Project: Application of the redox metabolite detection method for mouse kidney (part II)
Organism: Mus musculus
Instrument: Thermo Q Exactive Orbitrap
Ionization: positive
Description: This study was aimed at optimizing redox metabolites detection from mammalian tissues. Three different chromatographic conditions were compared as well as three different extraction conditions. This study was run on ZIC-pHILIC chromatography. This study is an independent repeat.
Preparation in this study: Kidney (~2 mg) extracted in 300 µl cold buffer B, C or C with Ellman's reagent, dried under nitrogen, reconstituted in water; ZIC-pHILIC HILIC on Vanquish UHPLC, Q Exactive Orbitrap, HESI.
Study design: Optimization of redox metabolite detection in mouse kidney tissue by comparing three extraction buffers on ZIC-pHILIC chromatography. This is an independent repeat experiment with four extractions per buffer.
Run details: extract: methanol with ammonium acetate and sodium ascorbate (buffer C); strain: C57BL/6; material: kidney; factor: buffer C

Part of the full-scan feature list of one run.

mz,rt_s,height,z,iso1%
77.950,119,8.0e5,-,-
312.229,119,5.2e5,-,-
636.423,119,5.1e5,-,-
554.287,119,4.4e5,-,-
662.330,119,2.9e5,-,-
87.286,119,2.7e5,-,-
650.438,120,1.2e6,1,33
361.273,120,1.2e6,1,26
621.303,120,1.2e6,1,35
689.559,120,1.1e6,1,58
456.405,120,1.1e6,-,-
546.282,120,9.2e5,1,38
464.313,120,8.5e5,-,-
480.404,120,8.2e5,-,-
219.195,120,7.3e5,-,-
675.542,120,7.2e5,-,-
77.949,120,6.4e5,-,-
594.376,120,6.4e5,-,-
737.578,120,6.3e5,-,-
719.576,120,5.8e5,-,-
246.152,120,4.8e5,-,-
580.432,120,4.3e5,-,-
498.282,120,4.2e5,-,-
78.062,120,3.5e5,-,-
716.555,120,3.4e5,-,-
90.176,120,3.0e5,-,-
627.293,120,2.9e5,-,-
172.133,120,2.6e5,-,-
720.588,122,1.3e6,-,-
550.387,122,1.1e6,-,-
78.173,122,9.8e5,-,-
548.371,122,9.0e5,-,-
476.373,122,6.9e5,-,-
482.420,122,4.7e5,-,-
638.330,122,4.1e5,-,-
570.283,122,3.8e5,-,-
731.606,122,3.6e5,-,-
596.334,122,3.2e5,-,-
89.952,122,2.8e5,-,-
566.381,123,1.1e6,1,22
